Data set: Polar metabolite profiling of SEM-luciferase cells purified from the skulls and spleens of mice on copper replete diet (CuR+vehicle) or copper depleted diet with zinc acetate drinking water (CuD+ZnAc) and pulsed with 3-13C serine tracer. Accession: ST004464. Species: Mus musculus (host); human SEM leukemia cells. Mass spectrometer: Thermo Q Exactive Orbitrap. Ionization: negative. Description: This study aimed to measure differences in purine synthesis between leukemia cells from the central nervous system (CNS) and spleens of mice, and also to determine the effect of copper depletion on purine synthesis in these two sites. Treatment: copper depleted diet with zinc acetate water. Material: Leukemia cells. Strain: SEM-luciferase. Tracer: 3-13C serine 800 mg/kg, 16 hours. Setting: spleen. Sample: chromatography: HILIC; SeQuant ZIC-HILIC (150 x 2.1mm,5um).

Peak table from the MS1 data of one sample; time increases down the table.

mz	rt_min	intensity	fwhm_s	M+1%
443.039	2.18	4.4e5	8	-
193.992	2.18	4.4e5	37	-
145.087	2.18	4.4e5	31	-
352.323	2.18	4.1e5	68	-
199.098	2.18	3.8e5	31	-
302.991	2.18	3.6e5	18	-
867.565	2.18	3.6e5	15	-
256.156	2.18	2.9e5	14	-
217.043	2.18	2.9e5	13	-
323.170	2.18	2.6e5	12	-
258.008	2.20	2.0e6	16	-
132.057	2.20	1.8e6	5	-
395.970	2.20	1.1e6	3	-
207.013	2.20	9.6e5	22	-
173.119	2.20	9.0e5	23	-
438.993	2.20	8.1e5	35	-
183.103	2.20	7.1e5	10	-
172.958	2.20	6.8e5	13	-
241.145	2.20	5.9e5	18	-
169.087	2.20	5.9e5	15	-
167.018	2.20	4.1e5	24	-
213.982	2.20	3.9e5	29	-
155.072	2.20	3.7e5	29	-
341.282	2.20	3.4e5	13	-
173.010	2.20	2.8e5	17	-
140.978	2.20	2.6e5	8	-
142.999	2.20	2.6e5	9	-
215.093	2.20	2.6e5	10	-
153.023	2.22	1.0e6	13	-
243.161	2.22	5.3e5	13	-
422.117	2.22	4.9e5	5	-
421.018	2.22	4.4e5	9	-
149.993	2.22	2.8e5	7	-
96.009	2.22	2.3e5	10	-
170.119	2.22	2.3e5	13	-
312.056	2.22	2.0e5	8	-
176.036	2.24	4.3e5	12	-
153.092	2.24	2.8e5	9	-
236.003	2.26	2.2e6	12	-
121.041	2.26	1.7e6	21	-
